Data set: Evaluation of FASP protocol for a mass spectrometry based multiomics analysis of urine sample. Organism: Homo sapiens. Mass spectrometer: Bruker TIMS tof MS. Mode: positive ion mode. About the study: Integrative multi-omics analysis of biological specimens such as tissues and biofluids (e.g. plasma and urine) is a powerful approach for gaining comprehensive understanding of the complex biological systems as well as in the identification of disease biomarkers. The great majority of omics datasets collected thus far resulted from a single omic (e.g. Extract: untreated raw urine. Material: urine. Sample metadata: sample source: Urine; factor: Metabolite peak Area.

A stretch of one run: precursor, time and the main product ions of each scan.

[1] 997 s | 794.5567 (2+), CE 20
m/z 146.9790[78]|166.0610[9]|184.0714[100]|369.3492[11]|575.4927[9]|576.4997[10]|621.4804[14]|721.4709[10]|737.4372[10]|758.5550[13]|760.5615[10]|780.5451[48]|782.5177[9]|782.5587[40]|783.5692[11]|794.5616[14]|796.5167[19]|804.5440[17]|806.5557[14]|808.5629[14]|810.5863[11]|810.6337[11].

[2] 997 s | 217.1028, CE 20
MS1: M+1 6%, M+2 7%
m/z 58.0094[100]|143.8795[100]|160.9463[100]|202.7718[100]|209.1778[100].

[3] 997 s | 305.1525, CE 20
m/z 40.3910[14]|43.0547[100]|50.9796[14]|59.8773[14]|61.7377[14]|74.1381[14]|80.2277[14]|80.7452[14]|87.3843[14]|91.0534[63]|106.7894[14]|109.0984[14]|125.7094[14]|129.2121[14]|139.8584[14]|200.6289[14]|202.7270[16]|202.9911[14]|221.5769[14]|227.2464[14]|248.2192[22]|305.1497[98].

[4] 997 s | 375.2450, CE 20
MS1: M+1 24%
m/z 57.0675[8]|57.0770[1]|130.9528[1]|155.8665[1]|165.2073[1]|184.0702[5]|211.0339[5]|242.1932[1]|269.3355[1]|289.3546[1]|296.1205[5]|308.9466[1]|317.1052[1]|325.1320[1]|375.2461[100].

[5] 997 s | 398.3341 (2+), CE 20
m/z 43.0533[28]|44.0494[28]|55.0539[33]|57.0685[91]|69.0714[47]|85.0998[28]|98.9818[31]|137.1305[25]|165.0864[35]|167.0653[35]|184.0713[100]|185.0717[27]|211.0936[27]|247.2088[27]|248.2406[20]|262.2505[28]|264.2676[22]|271.1496[28]|318.1075[22]|334.0981[35]|335.2878[24]|463.3649[31].

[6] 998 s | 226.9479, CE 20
m/z 44.7206[16]|51.4126[16]|66.6428[16]|81.0676[79]|92.0208[16]|94.3466[16]|95.4736[16]|95.8502[16]|109.0986[88]|114.7245[16]|120.9754[100]|133.5392[16]|158.8753[16]|163.2314[16]|166.1075[16]|179.4048[16].

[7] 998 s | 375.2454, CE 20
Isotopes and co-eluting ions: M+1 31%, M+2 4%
m/z 68.9202[1]|121.0982[2]|123.0436[4]|139.1289[1]|187.9460[1]|211.0372[4]|244.9404[1]|296.1257[5]|296.1631[2]|297.1207[4]|300.6707[1]|301.3525[1]|307.2577[3]|363.0003[1]|375.2449[100].

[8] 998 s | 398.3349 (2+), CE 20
m/z 43.0537[13]|44.0493[17]|45.0320[32]|55.0537[47]|56.0483[22]|57.0689[65]|61.0404[16]|62.9802[16]|85.1278[15]|124.9988[18]|149.1317[19]|153.0514[29]|184.0710[100]|197.0518[17]|262.2489[22]|263.2509[25]|264.2654[24]|297.2763[23]|317.0890[16]|318.1029[17]|319.1090[37]|338.3371[17].

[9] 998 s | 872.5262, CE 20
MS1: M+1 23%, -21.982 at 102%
m/z 86.0994[81]|103.9460[42]|133.0859[61]|146.9802[80]|184.0686[89]|185.0762[37]|310.2823[40]|311.2576[62]|455.3074[38]|503.3708[43]|599.4972[93]|621.4697[80]|746.4709[37]|755.5422[40]|758.5557[61]|782.5596[60]|794.6281[48]|804.5247[51]|804.5509[76]|806.4741[61]|807.6273[42]|872.5252[100].

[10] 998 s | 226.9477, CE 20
m/z 41.0369[100]|45.0324[65]|45.8118[15]|48.0099[15]|48.9268[15]|52.3783[15]|58.5625[15]|59.0410[15]|69.0688[82]|69.8694[15]|105.1424[15]|114.1999[15]|149.4353[15]|205.9352[15]|206.5334[15].

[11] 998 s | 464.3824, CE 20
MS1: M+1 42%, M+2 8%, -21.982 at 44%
m/z 43.9785[1]|76.0174[1]|83.9974[1]|89.0570[3]|89.8937[1]|112.0470[2]|138.9139[1]|146.1869[1]|162.9429[4]|174.9882[3]|196.9987[4]|203.2151[1]|255.1748[1]|291.2345[1]|292.1472[1]|311.8708[1]|347.0655[1]|387.0794[3]|391.2068[3]|405.0933[2]|414.7186[1]|464.3824[100].

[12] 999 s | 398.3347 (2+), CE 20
m/z 43.0545[58]|45.0333[42]|55.0539[32]|56.0488[24]|57.0696[21]|82.0594[30]|85.1013[39]|86.0947[88]|98.9820[24]|115.0562[25]|137.1158[32]|142.3268[26]|151.1235[21]|153.0494[34]|161.0796[25]|184.0707[100]|208.2020[29]|262.2529[25]|264.2673[19]|318.1077[29]|368.3806[26]|400.3706[26].

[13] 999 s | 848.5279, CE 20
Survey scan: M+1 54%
m/z 146.9792[83]|162.9686[15]|184.0694[40]|371.1515[17]|575.4833[15]|576.5030[16]|597.4766[100]|599.4896[45]|652.5893[14]|667.5286[15]|720.5079[14]|721.4658[22]|723.4860[22]|753.5811[15]|780.5424[78]|781.6041[15]|782.5572[47]|783.5609[17]|807.6085[16]|822.0463[20]|846.6296[26]|848.5289[43].

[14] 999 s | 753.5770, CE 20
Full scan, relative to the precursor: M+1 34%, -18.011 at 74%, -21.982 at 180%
m/z 43.0156[43]|124.9964[24]|146.9806[45]|184.0707[67]|216.9197[30]|315.2667[24]|324.2909[25]|384.2158[28]|549.5391[24]|551.4888[40]|569.0301[23]|570.5114[45]|571.5126[52]|662.5767[32]|693.4371[24]|694.5145[25]|697.4660[23]|725.5414[32]|727.5648[21]|751.5013[38]|751.5580[44]|753.5732[100].

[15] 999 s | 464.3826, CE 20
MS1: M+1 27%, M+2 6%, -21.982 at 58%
m/z 57.0567[2]|87.0086[1]|112.0470[2]|123.8292[1]|126.1574[1]|127.1693[1]|234.0369[2]|258.1359[1]|295.0956[2]|310.7837[1]|339.7463[1]|346.6996[1]|346.8928[1]|353.7289[3]|387.0785[3]|388.9992[1]|397.0632[1]|403.3164[4]|422.2965[3]|437.1441[3]|456.1525[4]|464.3816[100].

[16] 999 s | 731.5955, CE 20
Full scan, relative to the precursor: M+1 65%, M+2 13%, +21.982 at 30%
m/z 60.0794[5]|124.9988[6]|184.0705[100]|185.0743[7]|729.5820[5]|731.5967[11].

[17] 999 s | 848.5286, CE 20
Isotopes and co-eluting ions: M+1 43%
m/z 57.0712[33]|146.9780[71]|184.0698[36]|256.1140[19]|565.4628[15]|578.5125[26]|597.4760[44]|599.4919[28]|650.5075[21]|664.5491[16]|666.6033[15]|679.6068[15]|699.4681[17]|722.4757[18]|762.4747[16]|780.5383[69]|781.5429[33]|782.5404[23]|782.5581[22]|783.5624[16]|822.4737[23]|848.5280[100].

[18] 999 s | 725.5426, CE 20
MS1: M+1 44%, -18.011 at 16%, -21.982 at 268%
m/z 87.0980[50]|147.1143[36]|184.0692[100]|281.2786[31]|285.2897[57]|310.8859[19]|350.1375[43]|357.1991[33]|358.1958[24]|370.3528[41]|391.8995[36]|527.0478[35]|528.2571[32]|542.4827[24]|543.4688[40]|556.5357[36]|583.4883[27]|656.6145[20]|723.5480[32]|723.5728[30]|723.5930[23]|725.5471[56].

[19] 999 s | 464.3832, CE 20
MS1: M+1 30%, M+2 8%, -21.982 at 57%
m/z 55.0529[1]|58.0812[1]|94.9981[1]|98.9805[6]|108.1467[1]|109.0999[4]|137.1670[1]|157.8784[1]|218.2230[1]|218.8666[1]|223.9226[1]|256.7206[2]|264.2631[2]|271.3099[2]|316.1148[2]|342.9871[1]|387.0697[3]|388.4291[1]|389.2852[2]|417.3159[4]|417.9547[3]|464.3830[100].

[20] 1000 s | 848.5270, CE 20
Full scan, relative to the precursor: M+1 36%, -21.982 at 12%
m/z 146.9791[100]|263.1188[18]|597.4810[19]|598.4828[41]|599.4951[24]|600.5010[12]|673.4233[12]|715.5413[15]|721.4762[13]|723.4874[11]|737.5369[11]|755.5901[13]|780.5382[68]|781.5369[31]|781.5680[11]|781.6025[12]|781.7349[16]|782.5658[48]|783.5593[15]|794.5621[12]|846.6237[30]|848.5297[48].

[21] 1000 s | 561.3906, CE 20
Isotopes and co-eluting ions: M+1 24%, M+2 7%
m/z 60.9130[2]|85.9967[7]|88.0084[2]|104.8879[2]|132.8572[2]|186.2047[2]|190.0484[2]|226.9205[3]|281.2901[6]|282.2762[16]|302.9918[2]|334.2240[2]|336.0367[2]|351.3036[2]|397.4078[2]|419.2282[6]|422.9983[2]|433.4057[2]|444.3370[2]|446.8029[7]|494.3395[6]|561.3903[100].

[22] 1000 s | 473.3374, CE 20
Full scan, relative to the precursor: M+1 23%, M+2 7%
m/z 86.0262[4]|172.7996[4]|201.0432[4]|230.8573[4]|236.1216[4]|266.1724[11]|337.6983[4]|353.1708[4]|358.6891[4]|373.7330[4]|382.0434[4]|441.9350[4]|467.4981[4]|473.3409[100].

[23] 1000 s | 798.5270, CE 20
m/z 45.0361[4]|60.0795[12]|124.9954[6]|146.9796[10]|162.9522[10]|184.0701[100]|352.8959[6]|478.3260[4]|505.3356[5]|597.4725[5]|623.2859[5]|737.4341[5]|750.5364[4]|760.5827[5]|761.5693[6]|782.5473[8]|787.6494[5]|796.5112[16]|796.5748[9]|796.6091[5]|798.5307[7].

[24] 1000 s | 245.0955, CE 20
m/z 55.9804[16]|58.0633[100]|87.9140[16]|105.1424[16]|108.0143[16]|137.9711[51]|198.1432[16]|207.9566[16]|210.8770[16]|224.0026[16]|230.9003[16]|236.8999[16]|245.0957[70].

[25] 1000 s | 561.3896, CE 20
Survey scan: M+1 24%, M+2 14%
m/z 135.0770[11]|158.9545[3]|185.1253[3]|259.1318[3]|281.2909[18]|282.2968[15]|283.8998[3]|308.9632[3]|358.1475[3]|377.2979[6]|382.2400[3]|396.2251[6]|457.3654[3]|458.3105[3]|467.3758[3]|495.0031[3]|524.3914[9]|561.3878[100].

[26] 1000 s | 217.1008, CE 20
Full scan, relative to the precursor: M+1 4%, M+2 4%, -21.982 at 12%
m/z 47.3933[100]|51.0133[100]|65.6611[100]|90.5177[100]|104.4955[100]|114.4016[100]|132.2781[100]|172.6859[100]|174.6246[100]|189.8556[100].

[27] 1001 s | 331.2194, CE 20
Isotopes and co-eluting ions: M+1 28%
m/z 44.9773[32]|91.0510[37]|92.8746[7]|95.1299[7]|194.9702[7]|289.8896[7]|296.0797[27]|327.0620[7]|329.4084[7]|331.2215[100].

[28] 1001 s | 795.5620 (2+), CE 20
m/z 56.0487[10]|57.0675[11]|86.0952[14]|124.9983[8]|146.9803[49]|184.0699[100]|577.5056[9]|578.5103[9]|625.5032[15]|650.5778[9]|760.5703[14]|780.5388[32]|781.5430[14]|782.5543[45]|793.5759[12]|797.5208[9]|798.5932[14]|804.5419[13]|805.5364[17]|808.5723[9]|810.5825[14]|812.6578[9].

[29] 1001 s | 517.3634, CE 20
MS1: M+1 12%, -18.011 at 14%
m/z 76.9438[4]|164.9367[4]|196.9283[4]|263.8745[4]|301.3034[4]|357.0953[4]|390.9422[4]|449.2274[12]|449.7871[4]|487.0554[4]|504.5250[4]|517.3654[100].

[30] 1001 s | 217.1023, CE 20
m/z 49.9080[19]|50.0235[19]|60.9695[19]|85.0725[19]|86.9734[19]|104.9362[19]|142.1597[19]|161.1178[19]|217.1060[100].

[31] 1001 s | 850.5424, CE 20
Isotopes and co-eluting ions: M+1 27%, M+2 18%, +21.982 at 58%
m/z 86.0961[21]|146.9796[100]|147.9804[19]|162.9528[31]|478.3220[19]|487.2143[17]|576.4891[20]|597.4783[55]|599.4859[60]|722.4695[27]|723.4809[22]|724.4889[18]|780.5431[47]|781.5393[32]|782.5551[44]|783.5583[58]|805.5476[21]|808.5784[19]|848.3314[19]|848.5296[48]|848.5729[29]|850.5385[41].

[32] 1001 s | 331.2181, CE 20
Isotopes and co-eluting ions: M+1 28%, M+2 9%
m/z 87.0335[12]|91.0509[100]|121.9440[12]|133.9082[12]|173.8072[12]|193.7781[12]|255.8229[12]|296.2557[12]|299.1655[12]|331.2229[97].

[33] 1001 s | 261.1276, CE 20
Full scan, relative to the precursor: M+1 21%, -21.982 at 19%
m/z 50.9078[6]|60.9867[6]|61.8959[6]|85.0279[25]|96.0966[6]|133.8991[6]|136.0116[6]|188.0623[6]|253.0151[6]|261.1268[100].

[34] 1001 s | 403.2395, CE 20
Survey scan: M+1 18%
m/z 79.9843[5]|82.0996[5]|89.0583[5]|124.8685[5]|129.0195[34]|146.9784[22]|159.1448[5]|194.0977[5]|203.0894[18]|213.0713[31]|217.8378[5]|221.8203[5]|244.1343[5]|248.0199[5]|274.0551[19]|274.0974[5]|283.2640[24]|293.0667[5]|325.1007[24]|391.4614[5]|403.2417[100].

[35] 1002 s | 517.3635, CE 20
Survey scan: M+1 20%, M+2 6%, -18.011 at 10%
m/z 49.0236[2]|206.8158[2]|218.1046[2]|227.0758[2]|233.1866[5]|296.8762[14]|311.1606[2]|339.0224[2]|384.1537[2]|455.4582[2]|470.4662[2]|480.5630[2]|515.1431[2]|517.3641[100].

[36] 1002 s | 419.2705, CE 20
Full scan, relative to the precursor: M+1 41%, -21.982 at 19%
m/z 53.0381[6]|67.0517[6]|83.0481[7]|122.9723[4]|133.0329[1]|148.9246[6]|153.8402[1]|155.0067[4]|171.0621[6]|175.9814[1]|184.0695[2]|190.2369[1]|226.9469[2]|257.0310[1]|292.1231[3]|293.1452[5]|305.1674[5]|333.1613[4]|339.1676[4]|360.9721[7]|361.1638[4]|419.2702[100].

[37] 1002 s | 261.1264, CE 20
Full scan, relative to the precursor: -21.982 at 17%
m/z 57.0698[40]|147.1026[33]|164.0075[7]|167.9254[7]|180.1234[7]|194.0298[7]|210.9272[7]|261.1270[100].

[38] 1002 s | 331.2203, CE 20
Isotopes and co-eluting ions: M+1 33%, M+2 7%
m/z 41.9073[8]|97.1115[8]|143.9285[8]|168.7962[8]|171.8896[8]|179.2028[8]|187.0464[8]|230.2702[8]|232.1822[8]|294.8371[8]|299.1030[8]|331.2179[100].

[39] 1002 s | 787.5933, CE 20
m/z 124.9974[6]|184.0706[100]|787.5914[12].

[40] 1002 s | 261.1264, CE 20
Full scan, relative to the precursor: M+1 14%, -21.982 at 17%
m/z 45.0238[7]|166.8781[7]|189.2021[7]|193.0153[7]|201.1123[7]|233.8664[7]|261.1288[100].

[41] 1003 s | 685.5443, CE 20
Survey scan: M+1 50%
m/z 184.0709[12]|273.2474[6]|315.2073[13]|317.2052[100]|318.2094[49]|369.3489[16]|523.4674[14]|546.5211[14]|601.3644[8]|618.5085[10]|683.5021[13]|683.6241[7]|685.5407[84].

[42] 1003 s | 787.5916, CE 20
m/z 124.9974[5]|184.0707[100]|185.0743[4]|787.5931[11].

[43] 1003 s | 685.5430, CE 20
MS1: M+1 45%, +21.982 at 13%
m/z 42.0153[2]|48.9180[2]|86.0930[14]|124.8773[2]|135.1116[6]|147.1137[7]|184.0721[7]|214.8325[2]|221.7500[2]|260.1245[2]|317.2028[23]|318.2089[6]|332.0094[2]|426.2143[2]|464.2277[6]|468.8567[2]|494.6605[2]|544.3408[2]|627.4180[5]|675.4473[6]|680.6154[5]|685.5430[100].

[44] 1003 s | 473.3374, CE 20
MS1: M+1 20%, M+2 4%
m/z 109.9966[3]|110.0954[16]|134.1356[3]|228.8747[3]|233.1555[3]|242.7463[4]|284.1753[3]|311.2193[14]|406.7426[3]|473.3367[100].

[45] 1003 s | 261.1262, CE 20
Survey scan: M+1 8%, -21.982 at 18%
m/z 69.0977[17]|104.8943[17]|106.0533[17]|144.0439[90]|170.0872[19]|172.1106[37]|192.1755[17]|225.8648[17]|246.1349[100].

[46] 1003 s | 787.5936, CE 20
m/z 124.9977[4]|184.0706[100]|787.5944[11].

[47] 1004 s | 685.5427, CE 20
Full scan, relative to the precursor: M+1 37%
m/z 121.0988[12]|135.1145[12]|158.9622[17]|184.0706[14]|206.1952[12]|207.0279[16]|301.2082[17]|317.2042[94]|318.2112[8]|318.2327[4]|319.2193[5]|369.3530[7]|642.0529[8]|685.5433[100].

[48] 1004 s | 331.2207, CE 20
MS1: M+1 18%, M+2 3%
m/z 118.0650[14]|133.9427[14]|163.0714[43]|174.9176[14]|204.8360[14]|217.8726[14]|226.9243[14]|236.8806[14]|257.1318[14]|327.6763[14]|331.2198[100].

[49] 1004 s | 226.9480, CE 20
m/z 49.3643[26]|55.0610[86]|56.4542[26]|59.2731[26]|60.9719[26]|61.1857[26]|66.8663[26]|71.8313[26]|72.0443[100]|91.6517[26]|108.1761[26]|127.4530[26]|141.0375[26]|142.5797[26]|184.4416[26].

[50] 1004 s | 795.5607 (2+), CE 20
m/z 57.0688[8]|67.0522[10]|146.9792[42]|184.0697[100]|591.5139[7]|597.4750[11]|599.4945[8]|685.5433[8]|721.4683[14]|723.4819[10]|762.5849[8]|780.5390[26]|781.5447[10]|782.5545[28]|783.5541[28]|798.5265[11]|805.5319[8]|807.6281[9]|808.5701[18]|809.5770[7]|810.5848[8]|835.6524[9].

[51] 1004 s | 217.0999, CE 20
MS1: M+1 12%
m/z 63.8801[100]|73.5169[100]|73.8596[100]|78.2480[100]|81.2176[100]|90.0011[100]|105.2842[100]|110.1615[100]|141.9012[100]|171.7578[100]|190.6924[100].

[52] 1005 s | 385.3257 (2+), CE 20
m/z 43.0532[58]|44.0484[19]|55.0534[45]|57.0697[42]|58.0647[20]|69.0678[29]|129.6806[7]|132.9858[4]|184.0705[100]|264.2646[23]|447.3236[15].

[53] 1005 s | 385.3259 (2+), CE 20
m/z 43.0528[65]|43.4993[13]|58.8479[13]|59.0314[13]|62.9826[46]|66.3660[13]|68.0444[56]|73.6247[13]|81.3451[13]|90.3503[13]|93.8465[13]|95.9749[13]|123.6421[15]|184.0682[65]|188.4190[26]|206.1839[65]|212.1988[47]|264.2657[85]|340.3536[100]|372.3822[66]|387.2404[60]|389.0167[22].

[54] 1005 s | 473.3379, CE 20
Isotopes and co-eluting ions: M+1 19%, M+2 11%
m/z 49.9524[4]|71.0845[20]|72.9868[4]|90.9747[14]|131.0139[4]|153.2015[4]|245.1570[4]|252.9931[20]|292.8730[4]|304.3009[4]|304.3667[4]|323.9032[4]|340.1526[15]|391.4209[4]|405.9347[4]|473.3373[100].

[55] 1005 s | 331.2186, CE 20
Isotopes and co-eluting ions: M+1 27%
m/z 62.8915[8]|65.9058[8]|74.0758[8]|178.8600[8]|191.9533[8]|200.9139[8]|230.2559[8]|273.0445[8]|300.6707[8]|319.2022[8]|331.2197[100].

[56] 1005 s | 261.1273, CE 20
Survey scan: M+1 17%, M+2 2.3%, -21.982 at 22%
m/z 50.9684[22]|92.0027[22]|111.0788[100]|127.0629[22]|139.0714[22]|224.0544[22]|261.1246[38].

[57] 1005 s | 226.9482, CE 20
m/z 40.4310[20]|45.0575[39]|54.4319[20]|55.0732[28]|59.2526[20]|59.9539[20]|70.0811[20]|74.5975[20]|86.8532[20]|90.8065[20]|142.5234[20]|154.3866[20]|162.2730[20]|170.9885[100]|199.0713[20]|206.3730[20]|210.3433[20].

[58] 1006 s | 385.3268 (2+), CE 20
m/z 55.0540[84]|57.0689[63]|62.3989[6]|65.7936[6]|78.6908[6]|82.2164[6]|82.9405[6]|94.7164[6]|106.5751[6]|109.0986[36]|124.9972[31]|184.0706[100]|235.1371[27]|236.2360[75]|264.2617[47]|264.3345[36]|324.3215[25]|349.2853[23]|370.3158[24]|385.3297[14]|388.2736[32]|389.3917[10].

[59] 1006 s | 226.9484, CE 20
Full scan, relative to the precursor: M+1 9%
m/z 41.0429[100]|83.0862[50]|130.1229[95]|169.9971[58]|187.2356[15]|193.8306[15]|196.7827[15].

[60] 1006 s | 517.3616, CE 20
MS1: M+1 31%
m/z 185.0735[8]|226.9432[3]|232.1266[15]|232.8148[3]|244.9207[23]|254.1392[14]|268.0988[3]|296.9540[3]|312.8430[3]|325.2707[10]|341.2984[13]|414.3218[3]|487.7598[3]|517.3644[100].

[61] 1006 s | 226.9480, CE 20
m/z 43.0173[54]|81.8249[14]|84.0879[100]|85.3307[14]|90.9772[88]|98.2953[14]|99.0780[46]|101.5633[14]|116.4515[14]|122.2688[14]|125.4276[14]|126.8398[14]|158.9981[14]|169.9824[66]|172.2195[14]|181.1098[14]|182.3132[14]|199.5906[14].

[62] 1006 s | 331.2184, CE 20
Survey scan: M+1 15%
m/z 71.0847[100]|140.8434[20]|186.8615[20]|316.9961[20]|331.2192[87].

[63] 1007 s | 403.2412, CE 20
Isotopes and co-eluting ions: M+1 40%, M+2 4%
m/z 43.0166[8]|48.0426[3]|57.0727[26]|129.0159[15]|156.1786[3]|165.0356[3]|173.1179[3]|184.0703[35]|221.8764[3]|228.9058[11]|234.9878[3]|264.2700[13]|282.2127[3]|302.3383[3]|312.2928[3]|322.1371[14]|372.0819[3]|373.7270[3]|403.2403[100].
